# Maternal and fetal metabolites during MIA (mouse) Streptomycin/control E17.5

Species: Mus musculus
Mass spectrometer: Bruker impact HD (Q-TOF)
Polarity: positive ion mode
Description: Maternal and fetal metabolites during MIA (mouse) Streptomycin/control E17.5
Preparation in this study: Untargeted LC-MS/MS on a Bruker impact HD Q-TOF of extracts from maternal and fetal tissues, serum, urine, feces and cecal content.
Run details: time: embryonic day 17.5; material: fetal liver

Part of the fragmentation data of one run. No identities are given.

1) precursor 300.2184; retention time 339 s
{"peak_list": [[83.088, 12], [95.084, 9], [111.084, 10], [119.087, 9], [124.054, 7], [128.043, 11], [128.073, 29], [134.076, 9], [142.085, 32], [150.110, 18], [156.892, 8], [163.010, 9], [173.046, 9], [173.133, 7], [188.092, 33], [221.000, 9], [226.026, 9], [230.018, 7], [231.102, 28], [246.073, 13], [251.998, 10], [254.210, 15], [257.095, 9], [257.972, 10], [265.177, 11], [280.131, 12], [282.161, 8], [300.221, 100]]}

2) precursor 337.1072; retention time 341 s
{"peak_list": [[97.065, 7], [99.044, 5], [117.065, 4], [119.086, 9], [149.010, 6], [156.162, 6], [164.061, 4], [176.986, 7], [180.085, 4], [194.104, 6], [229.001, 4], [230.048, 3], [231.087, 4], [235.161, 3], [256.008, 5], [257.073, 4], [261.031, 7], [271.141, 6], [276.958, 5], [283.072, 5], [287.061, 4], [291.073, 5], [300.143, 5], [308.078, 6], [319.208, 5], [327.120, 6], [337.108, 100]]}

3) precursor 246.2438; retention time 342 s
{"peak_list": [[81.071, 11], [106.084, 11], [115.026, 20], [116.005, 12], [140.150, 12], [142.124, 12], [143.079, 11], [158.062, 8], [163.029, 7], [163.076, 11], [166.015, 12], [167.023, 11], [169.998, 14], [175.040, 11], [177.004, 10], [181.062, 12], [183.020, 9], [184.049, 8], [199.097, 9], [201.011, 9], [203.027, 7], [210.157, 10], [219.057, 8], [219.115, 14], [228.238, 10], [242.060, 11], [246.246, 100]]}

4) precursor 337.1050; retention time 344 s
{"peak_list": [[76.022, 7], [136.065, 5], [157.015, 6], [161.082, 5], [181.087, 4], [192.988, 6], [195.134, 8], [213.013, 3], [228.993, 5], [232.091, 5], [239.993, 5], [241.249, 8], [252.976, 5], [255.003, 7], [262.008, 8], [262.979, 9], [263.058, 6], [274.889, 6], [300.148, 4], [300.976, 6], [306.973, 4], [309.097, 6], [317.213, 4], [335.111, 4], [335.188, 6], [335.220, 16], [337.107, 100]]}

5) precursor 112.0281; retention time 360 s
{"peak_list": [[88.022, 6], [93.020, 32], [94.065, 7], [99.020, 14], [107.016, 15], [112.028, 100]]}

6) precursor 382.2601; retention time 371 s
{"peak_list": [[81.070, 6], [119.082, 3], [134.106, 4], [135.114, 5], [136.121, 4], [158.993, 7], [165.091, 4], [165.115, 4], [173.044, 5], [180.142, 5], [189.132, 4], [191.097, 4], [197.010, 6], [205.158, 4], [213.983, 8], [220.111, 5], [232.119, 21], [233.125, 4], [236.038, 4], [246.998, 5], [293.069, 4], [306.120, 5], [324.966, 4], [345.127, 5], [349.197, 4], [380.175, 4], [380.216, 6], [382.261, 100]]}

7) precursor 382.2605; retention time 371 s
{"peak_list": [[127.030, 5], [135.115, 5], [149.015, 4], [161.130, 5], [185.004, 7], [210.134, 4], [223.069, 4], [232.116, 28], [233.070, 6], [233.118, 4], [239.040, 5], [240.039, 6], [261.052, 6], [262.009, 5], [269.165, 4], [294.957, 8], [297.990, 5], [306.045, 6], [308.089, 4], [310.886, 6], [321.163, 5], [342.677, 5], [344.123, 11], [357.009, 4], [363.185, 6], [365.871, 5], [373.178, 4], [382.261, 100]]}

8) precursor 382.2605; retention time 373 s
{"peak_list": [[143.089, 11], [144.102, 11], [145.102, 10], [147.972, 11], [161.132, 19], [175.026, 9], [192.988, 9], [193.126, 10], [197.131, 7], [202.954, 7], [204.147, 8], [227.003, 12], [232.117, 29], [234.999, 15], [255.991, 10], [269.884, 8], [274.062, 12], [280.180, 8], [296.293, 9], [300.163, 9], [309.101, 11], [312.902, 9], [327.853, 8], [330.971, 8], [357.028, 13], [357.125, 9], [362.993, 11], [382.261, 100]]}

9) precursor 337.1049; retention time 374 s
{"peak_list": [[119.071, 7], [135.123, 5], [142.998, 6], [149.017, 7], [158.933, 8], [189.032, 11], [194.012, 9], [203.153, 7], [205.058, 7], [205.081, 7], [210.966, 7], [220.960, 8], [222.985, 6], [247.053, 9], [250.947, 6], [274.190, 8], [283.065, 6], [285.067, 7], [289.168, 6], [296.952, 7], [297.987, 5], [307.113, 6], [313.203, 6], [319.103, 8], [319.246, 8], [321.181, 5], [335.190, 7], [337.105, 100]]}

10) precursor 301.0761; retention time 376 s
{"peak_list": [[132.016, 3], [136.056, 3], [149.013, 2], [167.029, 7], [168.083, 5], [175.040, 2], [182.013, 5], [185.012, 3], [187.049, 3], [198.149, 4], [199.031, 2], [213.019, 6], [219.019, 5], [219.866, 4], [221.062, 3], [222.105, 5], [229.998, 4], [231.091, 3], [233.034, 4], [237.032, 2], [237.150, 4], [242.250, 3], [243.959, 3], [256.046, 5], [258.004, 5], [283.164, 4], [299.073, 3], [301.078, 100]]}

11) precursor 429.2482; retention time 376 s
{"peak_list": [[137.014, 16], [163.042, 20], [181.125, 11], [184.075, 15], [191.105, 19], [201.006, 11], [209.121, 43], [211.116, 10], [237.113, 100], [238.118, 16], [238.139, 12], [248.135, 11], [250.976, 10], [259.204, 9], [265.180, 9], [275.145, 12], [293.170, 67], [294.180, 25], [312.286, 14], [338.186, 10], [355.178, 12], [363.144, 13], [369.009, 11], [384.081, 12], [388.025, 14], [411.242, 53], [415.179, 10], [429.250, 51]]}

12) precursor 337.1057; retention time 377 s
{"peak_list": [[120.991, 12], [131.087, 8], [150.998, 9], [156.090, 8], [169.099, 11], [179.143, 7], [184.068, 6], [184.987, 10], [201.056, 13], [201.895, 8], [219.063, 5], [237.985, 10], [238.962, 8], [251.041, 10], [262.006, 8], [275.064, 5], [277.203, 6], [280.948, 7], [306.976, 7], [310.075, 8], [310.892, 10], [310.979, 8], [335.236, 6], [337.105, 100]]}

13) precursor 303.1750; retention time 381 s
{"peak_list": [[92.017, 12], [113.059, 100], [115.018, 10], [142.162, 23], [144.104, 13], [148.934, 10], [149.012, 12], [152.012, 10], [157.104, 12], [165.096, 14], [171.057, 12], [172.028, 9], [186.006, 12], [200.150, 32], [233.132, 12], [239.047, 12], [240.999, 8], [243.104, 11], [248.008, 14], [257.016, 15], [258.020, 11], [260.798, 16], [278.013, 12], [282.051, 13], [284.002, 14], [285.207, 10], [286.116, 8], [303.175, 33]]}

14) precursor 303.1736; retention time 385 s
{"peak_list": [[81.063, 13], [90.976, 9], [97.064, 9], [113.057, 12], [116.015, 7], [142.162, 22], [155.166, 6], [157.102, 11], [161.006, 10], [164.990, 13], [166.993, 10], [169.942, 11], [175.015, 12], [177.060, 8], [185.086, 11], [193.990, 12], [200.152, 26], [200.161, 26], [201.148, 9], [202.171, 9], [203.019, 9], [206.965, 7], [213.079, 7], [246.101, 10], [257.023, 11], [278.693, 11], [286.149, 6], [303.172, 100]]}

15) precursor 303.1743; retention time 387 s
{"peak_list": [[101.040, 13], [113.058, 33], [116.014, 8], [135.086, 10], [142.153, 18], [144.010, 11], [161.999, 14], [165.008, 8], [173.012, 9], [177.028, 13], [183.124, 16], [200.147, 19], [201.170, 9], [219.999, 10], [239.047, 10], [240.999, 7], [247.040, 6], [257.016, 10], [260.967, 7], [270.127, 9], [275.122, 11], [278.983, 11], [283.235, 10], [286.142, 6], [287.164, 15], [296.019, 12], [301.124, 6], [303.173, 100]]}

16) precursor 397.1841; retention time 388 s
{"peak_list": [[99.111, 7], [117.057, 8], [165.145, 8], [168.039, 11], [184.112, 6], [201.837, 6], [203.060, 7], [217.952, 7], [219.022, 6], [225.053, 9], [229.990, 7], [257.998, 10], [259.159, 6], [261.038, 6], [274.106, 6], [278.182, 6], [286.077, 6], [299.160, 6], [302.972, 6], [307.028, 6], [309.878, 6], [321.987, 7], [330.943, 7], [333.184, 6], [337.059, 7], [343.026, 7], [395.171, 8], [397.186, 100]]}

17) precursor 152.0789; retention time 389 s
{"peak_list": [[101.030, 26], [110.957, 19], [112.014, 24], [113.966, 38], [118.052, 32], [120.056, 36], [122.043, 36], [123.035, 28], [126.045, 27], [129.063, 31], [132.037, 58], [135.054, 31], [138.021, 32], [138.065, 35], [139.035, 40], [147.027, 15], [150.083, 65], [152.078, 100]]}

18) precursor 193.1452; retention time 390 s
{"peak_list": [[82.062, 63], [83.073, 100], [84.018, 12], [84.059, 12], [84.078, 7], [96.083, 15], [102.026, 12], [105.067, 7], [112.023, 16], [121.037, 12], [131.002, 9], [135.044, 25], [135.076, 11], [138.107, 10], [138.133, 38], [147.029, 12], [149.990, 11], [150.112, 12], [157.078, 26], [158.056, 18], [165.012, 12], [165.074, 6], [166.071, 20], [168.946, 10], [180.106, 13], [180.214, 5], [185.019, 13], [190.959, 13]]}

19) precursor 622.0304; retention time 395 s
{"peak_list": [[163.946, 2], [167.939, 3], [188.962, 2], [243.944, 2], [245.931, 5], [246.924, 4], [263.949, 3], [264.936, 2], [284.943, 2], [289.941, 3], [290.929, 2], [291.939, 2], [337.099, 3], [351.964, 3], [391.976, 5], [393.972, 6], [424.815, 2], [463.112, 2], [475.992, 2], [477.983, 3], [482.500, 3], [514.218, 2], [530.365, 2], [540.005, 10], [541.027, 2], [558.041, 3], [598.017, 2], [622.028, 100]]}

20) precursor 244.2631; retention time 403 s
{"peak_list": [[109.102, 5], [149.013, 6], [158.019, 11], [186.975, 6], [188.069, 7], [189.056, 4], [190.962, 9], [199.095, 5], [201.077, 3], [203.004, 5], [206.981, 6], [214.938, 5], [237.032, 5], [244.264, 100]]}

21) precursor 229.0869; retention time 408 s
{"peak_list": [[123.114, 6], [128.058, 10], [131.051, 11], [131.998, 12], [133.947, 4], [136.930, 9], [147.046, 10], [155.039, 10], [174.048, 9], [175.039, 18], [191.052, 11], [201.012, 8], [204.975, 10], [205.964, 7], [205.991, 8], [207.969, 10], [210.068, 8], [229.086, 100]]}

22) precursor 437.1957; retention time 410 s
{"peak_list": [[145.048, 5], [160.998, 6], [174.976, 4], [205.008, 6], [230.020, 5], [234.989, 4], [238.000, 7], [240.923, 5], [254.152, 5], [274.988, 6], [282.132, 5], [288.903, 5], [300.942, 4], [312.943, 5], [338.997, 5], [341.144, 6], [347.982, 7], [360.976, 5], [379.100, 7], [379.170, 7], [387.020, 5], [399.692, 5], [410.808, 7], [425.505, 5], [427.767, 4], [435.230, 9], [435.244, 11], [437.195, 100]]}

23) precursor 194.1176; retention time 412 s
{"peak_list": [[120.084, 14], [122.100, 6], [135.044, 35], [145.986, 6], [148.066, 9], [149.014, 9], [166.013, 16], [170.044, 17], [170.983, 8], [177.007, 5], [177.981, 10], [194.120, 100]]}

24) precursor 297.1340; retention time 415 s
{"peak_list": [[81.031, 8], [106.073, 12], [129.054, 11], [132.982, 8], [133.066, 100], [134.057, 7], [135.098, 10], [137.122, 8], [142.044, 9], [149.009, 8], [151.073, 10], [155.088, 6], [157.083, 8], [166.907, 9], [171.077, 12], [176.026, 11], [186.999, 12], [207.177, 7], [219.016, 9], [228.061, 9], [231.090, 7], [231.941, 9], [239.045, 7], [253.068, 8], [253.089, 9], [279.123, 9], [295.287, 7], [297.134, 47]]}

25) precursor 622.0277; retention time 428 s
{"peak_list": [[166.958, 3], [206.966, 3], [245.935, 7], [246.925, 2], [252.906, 2], [269.939, 6], [274.933, 4], [289.943, 4], [306.971, 2], [310.179, 2], [331.948, 3], [351.959, 3], [393.986, 2], [413.974, 4], [455.989, 4], [466.122, 2], [469.549, 2], [475.993, 2], [477.986, 3], [507.148, 2], [528.719, 2], [529.058, 2], [540.013, 4], [558.016, 3], [558.982, 3], [588.384, 3], [606.375, 3], [622.026, 100]]}

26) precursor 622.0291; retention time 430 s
{"peak_list": [[184.070, 4], [227.925, 4], [245.942, 4], [246.921, 3], [252.266, 3], [264.267, 3], [276.269, 3], [282.283, 6], [288.932, 2], [289.949, 3], [290.928, 4], [378.281, 2], [396.345, 2], [426.320, 12], [427.327, 4], [444.324, 9], [445.948, 2], [475.968, 3], [478.000, 4], [540.001, 6], [546.563, 3], [558.043, 3], [558.358, 3], [559.282, 2], [588.391, 4], [589.378, 2], [606.387, 7], [622.031, 100]]}

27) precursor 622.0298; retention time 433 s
{"peak_list": [[267.941, 3], [282.285, 3], [289.942, 4], [306.276, 8], [309.970, 4], [351.957, 3], [353.959, 3], [386.093, 3], [390.297, 3], [396.309, 4], [397.312, 4], [408.311, 8], [426.324, 19], [427.333, 3], [437.182, 4], [444.328, 4], [455.990, 4], [540.011, 4], [558.010, 5], [558.364, 4], [559.368, 5], [588.381, 5], [589.370, 4], [606.330, 5], [606.392, 7], [608.374, 4], [619.401, 6], [622.030, 100]]}

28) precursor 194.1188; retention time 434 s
{"peak_list": [[95.051, 20], [109.099, 8], [115.022, 9], [120.028, 11], [128.030, 11], [131.000, 10], [135.043, 24], [167.070, 16], [170.942, 9], [177.022, 18], [177.090, 6], [194.121, 100]]}

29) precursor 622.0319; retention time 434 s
{"peak_list": [[80.869, 2], [184.078, 3], [210.920, 2], [243.948, 4], [306.281, 3], [331.951, 2], [351.959, 2], [390.031, 2], [393.961, 3], [396.311, 3], [413.974, 5], [426.328, 5], [437.198, 3], [443.674, 2], [460.515, 2], [475.207, 2], [475.993, 5], [477.982, 3], [540.009, 8], [558.017, 3], [572.993, 2], [588.386, 3], [606.376, 6], [606.407, 7], [618.260, 2], [619.401, 6], [620.392, 3], [622.029, 100]]}

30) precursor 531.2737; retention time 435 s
{"peak_list": [[83.050, 1], [111.043, 3], [116.069, 1], [117.071, 2], [118.086, 5], [119.085, 100], [120.088, 9], [129.055, 1], [133.065, 14], [135.080, 4], [217.123, 1], [235.148, 2], [237.164, 1], [243.103, 1], [263.128, 16], [264.131, 2], [279.118, 1], [307.117, 3], [397.202, 6], [398.204, 2], [411.180, 3], [437.198, 1], [531.275, 30]]}

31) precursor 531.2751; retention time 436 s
{"peak_list": [[91.054, 2], [111.044, 2], [118.086, 3], [119.085, 100], [120.089, 9], [129.053, 2], [133.065, 14], [134.068, 1], [135.080, 4], [145.101, 1], [243.100, 1], [263.129, 13], [264.128, 2], [307.119, 2], [397.202, 6], [398.205, 1], [411.182, 3], [531.275, 30]]}

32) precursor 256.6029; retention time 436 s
{"peak_list": [[86.973, 10], [107.085, 23], [112.987, 7], [119.087, 11], [133.103, 13], [134.074, 11], [135.081, 100], [136.084, 11], [149.967, 8], [150.044, 10], [169.052, 10], [173.010, 9], [177.092, 11], [178.065, 29], [187.044, 14], [191.018, 10], [199.997, 8], [207.011, 10], [225.016, 11], [227.055, 13], [233.045, 11], [235.067, 9], [236.068, 10], [236.096, 20], [244.084, 21], [245.093, 56], [247.012, 8], [254.097, 25]]}

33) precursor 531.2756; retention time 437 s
{"peak_list": [[81.036, 1], [83.049, 1], [91.053, 1], [111.044, 2], [116.070, 1], [118.087, 3], [119.086, 100], [120.090, 9], [129.055, 2], [133.065, 15], [134.070, 1], [135.080, 5], [217.124, 1], [235.150, 2], [243.104, 1], [263.128, 12], [264.129, 2], [307.121, 2], [397.203, 7], [398.206, 2], [411.178, 3], [437.194, 3], [531.275, 27]]}

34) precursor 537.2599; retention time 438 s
{"peak_list": [[81.035, 3], [85.034, 2], [87.042, 3], [111.041, 3], [117.070, 4], [118.090, 2], [119.086, 100], [120.087, 11], [123.056, 97], [124.058, 14], [126.056, 3], [129.054, 9], [135.081, 36], [136.087, 2], [147.072, 3], [184.051, 3], [193.082, 3], [281.139, 17], [282.149, 3], [357.201, 2], [399.175, 3], [415.211, 90], [416.155, 3], [416.215, 18], [417.226, 4], [437.193, 5], [475.973, 3], [534.260, 2]]}

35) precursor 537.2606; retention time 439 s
{"peak_list": [[86.095, 4], [99.047, 2], [111.044, 4], [119.086, 92], [120.089, 11], [123.055, 100], [124.056, 6], [126.056, 2], [133.014, 2], [133.069, 3], [135.053, 4], [135.081, 33], [147.063, 3], [184.071, 4], [185.093, 3], [256.122, 3], [260.109, 2], [281.138, 5], [281.155, 5], [298.308, 3], [303.905, 2], [397.195, 3], [400.043, 3], [415.210, 82], [416.145, 3], [416.216, 22], [437.203, 5], [537.260, 8]]}

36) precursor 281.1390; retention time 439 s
{"peak_list": [[98.983, 10], [128.071, 10], [131.007, 10], [135.080, 100], [136.084, 9], [147.066, 11], [149.021, 9], [162.987, 10], [164.986, 18], [172.055, 8], [194.913, 8], [201.046, 9], [206.189, 9], [215.175, 7], [232.984, 9], [236.172, 4], [239.047, 9], [258.987, 9], [260.971, 6], [261.221, 6], [263.199, 12], [281.137, 17]]}

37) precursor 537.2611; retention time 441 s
{"peak_list": [[115.057, 6], [119.087, 100], [120.068, 7], [123.054, 75], [134.050, 6], [149.021, 8], [170.090, 8], [184.076, 14], [275.114, 7], [277.107, 8], [281.128, 8], [282.144, 8], [283.034, 7], [295.124, 7], [299.000, 8], [327.823, 8], [348.902, 7], [380.050, 8], [415.210, 67], [416.066, 7], [416.213, 32], [417.212, 10], [435.036, 6], [437.201, 7], [463.457, 7], [465.002, 6], [501.740, 7], [534.404, 15]]}

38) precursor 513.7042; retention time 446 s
{"peak_list": [[175.118, 7], [184.071, 14], [188.089, 21], [193.061, 7], [212.116, 8], [220.946, 7], [228.979, 10], [255.029, 10], [314.993, 9], [316.997, 10], [324.010, 7], [350.036, 16], [370.091, 7], [395.696, 8], [398.928, 7], [424.191, 10], [432.681, 21], [433.172, 11], [492.751, 9], [496.191, 12], [497.204, 23], [504.514, 8], [504.698, 33], [505.200, 22], [505.709, 9], [506.698, 8], [510.860, 10], [513.706, 100]]}

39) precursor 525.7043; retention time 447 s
{"peak_list": [[85.027, 10], [118.073, 9], [179.041, 7], [182.018, 7], [188.093, 19], [244.056, 8], [258.008, 10], [281.102, 7], [294.004, 7], [309.110, 7], [320.082, 10], [321.758, 9], [347.143, 7], [367.197, 10], [385.276, 10], [395.660, 8], [416.444, 8], [444.713, 8], [478.995, 7], [496.554, 8], [503.137, 8], [503.180, 14], [504.180, 13], [508.204, 7], [516.694, 33], [517.211, 18], [521.187, 14], [525.706, 100]]}

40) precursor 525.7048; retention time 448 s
{"peak_list": [[111.095, 11], [127.037, 7], [128.044, 7], [149.018, 8], [154.941, 12], [172.952, 8], [188.089, 11], [193.028, 8], [219.020, 8], [239.097, 8], [291.710, 12], [300.700, 11], [310.052, 8], [310.983, 8], [323.096, 9], [367.193, 9], [386.151, 12], [391.093, 8], [407.027, 9], [492.682, 14], [503.199, 15], [507.679, 9], [516.707, 11], [517.201, 11], [521.199, 12], [522.297, 8], [523.570, 11], [525.701, 100]]}

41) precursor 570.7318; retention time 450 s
{"peak_list": [[127.037, 10], [177.003, 7], [183.107, 9], [184.075, 13], [189.011, 8], [219.020, 13], [246.991, 10], [261.029, 9], [311.256, 9], [313.272, 33], [314.277, 8], [317.190, 8], [318.098, 7], [335.059, 11], [416.167, 7], [437.187, 8], [449.200, 8], [461.054, 9], [467.215, 17], [485.177, 8], [489.708, 27], [490.055, 8], [490.214, 24], [537.726, 9], [561.734, 14], [561.805, 8], [562.224, 11], [570.733, 100]]}

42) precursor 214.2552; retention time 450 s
{"peak_list": [[83.086, 8], [85.101, 10], [107.008, 10], [115.998, 7], [130.997, 6], [143.996, 11], [145.001, 8], [149.940, 8], [167.007, 8], [168.887, 6], [177.009, 10], [177.035, 9], [178.945, 9], [195.070, 6], [211.126, 9], [214.254, 100]]}

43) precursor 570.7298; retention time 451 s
{"peak_list": [[95.085, 12], [155.009, 16], [170.082, 9], [178.035, 8], [184.070, 13], [188.089, 11], [189.048, 9], [192.959, 11], [201.005, 10], [212.040, 8], [239.994, 7], [270.285, 8], [279.034, 10], [313.274, 20], [400.683, 8], [449.207, 15], [478.235, 16], [489.704, 33], [490.165, 9], [490.206, 16], [496.242, 7], [526.503, 7], [553.280, 8], [554.437, 9], [561.719, 21], [562.227, 29], [562.730, 12], [570.734, 100]]}

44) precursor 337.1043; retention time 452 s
{"peak_list": [[137.132, 8], [143.083, 12], [156.953, 11], [158.019, 12], [160.994, 15], [188.926, 11], [229.983, 8], [260.929, 9], [267.987, 11], [269.008, 12], [278.973, 13], [291.023, 7], [291.144, 8], [294.045, 9], [298.681, 8], [301.143, 11], [304.129, 9], [305.144, 14], [316.269, 8], [330.865, 8], [335.203, 10], [335.307, 8], [337.105, 100]]}

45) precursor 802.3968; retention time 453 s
{"peak_list": [[122.059, 8], [140.071, 6], [152.072, 20], [170.078, 9], [184.072, 6], [188.090, 11], [220.041, 18], [250.048, 6], [337.273, 67], [338.287, 6], [350.161, 7], [368.150, 5], [437.200, 22], [438.199, 13], [478.293, 6], [538.296, 11], [539.295, 5], [556.220, 5], [556.304, 76], [557.310, 18], [558.308, 7], [586.315, 13], [604.328, 9], [622.341, 7], [766.365, 6], [784.395, 20], [785.369, 6], [802.400, 100]]}

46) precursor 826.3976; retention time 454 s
{"peak_list": [[119.087, 4], [122.060, 10], [140.070, 10], [152.071, 18], [170.082, 5], [188.092, 17], [189.099, 4], [220.037, 13], [294.072, 11], [350.145, 7], [361.274, 51], [362.275, 6], [368.159, 4], [502.288, 3], [562.291, 14], [563.300, 5], [580.303, 66], [581.304, 21], [582.311, 5], [592.299, 3], [610.312, 11], [611.311, 3], [628.325, 7], [629.334, 4], [790.379, 6], [808.388, 17], [809.392, 7], [826.395, 100]]}

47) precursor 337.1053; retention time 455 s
{"peak_list": [[95.089, 16], [125.017, 10], [126.020, 9], [133.063, 8], [134.094, 5], [135.116, 8], [207.028, 13], [218.995, 9], [261.021, 10], [273.127, 10], [280.996, 7], [305.249, 12], [335.181, 10], [335.211, 12], [337.104, 100]]}

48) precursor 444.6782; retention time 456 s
{"peak_list": [[97.027, 6], [105.070, 9], [119.088, 5], [173.138, 5], [174.955, 7], [176.096, 5], [179.048, 7], [188.096, 7], [189.100, 6], [192.958, 7], [198.033, 6], [206.103, 5], [242.958, 5], [243.008, 6], [282.049, 5], [294.004, 9], [304.098, 6], [306.003, 6], [311.223, 6], [312.038, 5], [325.103, 8], [367.185, 13], [380.263, 6], [386.169, 5], [414.664, 7], [435.667, 10], [436.175, 7], [444.677, 100]]}

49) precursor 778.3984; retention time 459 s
{"peak_list": [[121.029, 4], [122.061, 6], [134.061, 6], [140.071, 6], [142.033, 4], [152.068, 4], [155.089, 4], [182.094, 5], [184.074, 6], [188.091, 6], [220.034, 7], [313.274, 100], [314.277, 23], [315.283, 7], [430.107, 8], [437.192, 11], [448.124, 6], [485.111, 5], [513.317, 4], [532.318, 9], [562.332, 5], [580.317, 8], [599.501, 5], [646.842, 5], [742.387, 8], [760.397, 13], [762.373, 4], [778.401, 61]]}

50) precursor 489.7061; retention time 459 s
{"peak_list": [[130.050, 14], [160.028, 8], [163.062, 9], [165.082, 8], [168.952, 10], [184.074, 78], [188.093, 8], [201.095, 10], [210.969, 12], [215.981, 8], [219.019, 13], [222.095, 8], [313.270, 11], [333.110, 9], [393.045, 9], [399.078, 8], [402.176, 11], [415.210, 9], [443.213, 8], [444.867, 8], [449.201, 10], [463.680, 8], [480.701, 19], [481.198, 10], [483.258, 10], [483.716, 11], [483.769, 10], [489.704, 100]]}

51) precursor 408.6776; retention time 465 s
{"peak_list": [[85.028, 4], [124.087, 3], [136.930, 8], [144.008, 3], [154.941, 7], [172.952, 4], [184.074, 7], [188.093, 21], [189.095, 4], [190.965, 9], [210.968, 7], [212.980, 3], [228.978, 10], [239.994, 3], [258.006, 6], [266.006, 3], [267.842, 3], [276.143, 3], [294.007, 4], [313.270, 8], [314.030, 5], [338.023, 3], [350.152, 7], [351.240, 4], [368.147, 7], [399.674, 22], [400.172, 7], [408.677, 100]]}
